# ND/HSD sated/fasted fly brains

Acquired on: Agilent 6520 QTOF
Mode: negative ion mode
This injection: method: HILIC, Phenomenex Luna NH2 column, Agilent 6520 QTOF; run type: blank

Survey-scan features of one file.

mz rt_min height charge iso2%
285.046 35.28 1.4e3 - -
310.901 35.32 1.5e3 - -
249.021 35.60 1.4e3 - -
143.108 35.65 1.3e3 - -
233.923 35.73 1.4e3 - -
414.874 35.82 1.5e3 - -
208.069 35.90 1.5e3 - -
208.071 36.02 1.7e3 - -
171.138 36.37 1.3e3 - -
157.122 36.40 2.0e3 - -
193.053 36.42 1.9e3 - -
270.881 36.43 1.5e3 - -
194.937 36.45 1.7e3 - -
414.873 36.45 1.7e3 1 31
247.047 36.45 1.6e3 - -
398.863 36.45 1.4e3 - -
288.909 36.47 1.6e3 - -
233.924 36.47 1.5e3 - -
435.084 36.48 1.7e3 1 -
194.939 36.78 1.3e3 - -
